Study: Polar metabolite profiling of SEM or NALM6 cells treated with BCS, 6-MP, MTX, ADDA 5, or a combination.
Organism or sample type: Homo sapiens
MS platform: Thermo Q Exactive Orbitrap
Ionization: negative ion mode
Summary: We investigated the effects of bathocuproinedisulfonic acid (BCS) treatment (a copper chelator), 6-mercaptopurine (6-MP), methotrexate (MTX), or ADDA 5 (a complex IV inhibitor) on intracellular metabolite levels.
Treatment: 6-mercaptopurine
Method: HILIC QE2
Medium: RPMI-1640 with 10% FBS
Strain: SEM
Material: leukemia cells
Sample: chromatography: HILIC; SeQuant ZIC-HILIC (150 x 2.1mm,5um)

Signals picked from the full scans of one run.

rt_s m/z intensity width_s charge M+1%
355 152.037 3.0e5 9 - -
355 299.035 2.8e5 4 - -
356 259.966 4.6e5 7 - -
356 94.981 1.1e6 13 - -
356 197.978 5.2e5 6 - -
356 121.031 3.3e5 7 - -
356 122.008 2.5e5 6 - -
358 183.001 1.2e6 14 - -
358 81.046 5.4e5 6 - -
358 93.035 2.5e5 7 - -
358 291.008 1.9e5 4 - -
360 258.028 2.5e5 4 - -
361 367.007 2.4e6 10 1 15
361 109.042 2.3e6 17 - -
361 272.002 2.1e6 8 - -
361 351.012 1.9e6 10 1 39
361 258.090 1.9e6 8 - -
361 91.030 1.8e6 7 - -
361 182.996 1.2e6 26 - -
361 812.923 1.1e6 6 - -
361 153.994 1.1e6 9 - -
361 394.752 1.1e6 11 - -
361 124.053 8.5e5 19 - -
361 188.985 7.9e5 9 - -
361 123.058 7.7e5 10 - -
361 243.990 6.6e5 6 - -
361 150.069 5.9e5 15 - -
361 307.127 5.2e5 10 - -
361 154.997 5.2e5 6 - -
361 82.030 5.1e5 9 - -
361 157.125 4.4e5 12 - -
361 416.947 3.5e5 15 - -
361 247.977 2.9e5 10 - -
361 230.996 2.4e5 4 - -
361 275.005 1.9e5 7 - -
361 322.980 1.7e5 6 - -
362 395.172 1.4e6 7 - -
362 394.765 8.1e5 4 - -
362 261.215 5.9e5 6 - -
362 246.006 4.8e5 6 - -
362 395.022 3.5e5 10 - -
362 381.990 3.3e5 12 - -
362 307.131 3.1e5 5 - -
362 83.025 2.3e6 7 - -
362 245.972 1.7e6 4 - -
362 92.025 1.0e6 7 - -
362 90.010 1.0e6 7 - -
362 134.037 8.2e5 15 - -
362 121.053 8.0e5 15 - -
362 245.039 7.9e5 13 - -
362 255.233 7.5e5 7 - -
362 157.053 6.9e5 10 - -
362 283.264 6.6e5 7 - -
362 171.069 6.4e5 16 - -
362 163.064 6.1e5 10 - -
362 147.016 6.0e5 7 - -
362 162.069 6.0e5 9 - -
362 110.037 5.9e5 6 - -
362 135.058 5.5e5 15 - -
362 146.074 4.6e5 13 - -
362 123.010 4.6e5 17 - -
362 173.007 4.4e5 9 - -
362 270.043 4.3e5 15 - -
362 95.025 4.3e5 7 - -
362 207.983 4.2e5 7 - -
362 157.012 3.9e5 12 - -
362 144.058 3.8e5 9 - -
362 242.177 3.6e5 3 - -
362 183.069 3.0e5 7 - -
363 257.875 8.0e5 7 - -
364 258.095 6.8e5 6 - -
364 366.971 2.9e5 10 - -
365 228.979 2.3e6 4 - -
365 426.938 1.5e6 10 - -
365 132.058 1.3e6 16 - -
365 277.990 1.3e6 4 - -
365 201.003 1.3e6 4 - -
365 120.058 1.2e6 16 - -
365 277.944 1.1e6 8 - -
365 230.010 9.0e5 4 - -
365 214.988 8.8e5 4 - -
365 123.988 7.8e5 4 - -
365 148.053 7.7e5 4 - -
365 225.998 7.3e5 9 - -
365 234.970 6.8e5 4 - -
365 394.923 6.6e5 6 - -
365 133.053 6.5e5 15 - -
365 321.001 5.9e5 10 - -
365 258.008 5.5e5 4 - -
365 366.987 5.1e5 4 - -
365 205.975 5.1e5 13 - -
365 176.985 4.8e5 7 - -
365 121.042 4.7e5 4 - -
365 261.990 4.6e5 9 - -
365 152.986 4.4e5 7 - -
365 119.027 4.2e5 10 - -
365 152.037 4.2e5 31 - -
365 259.095 4.1e5 4 - -
365 306.840 3.8e5 3 - -
365 258.022 3.7e5 9 - -
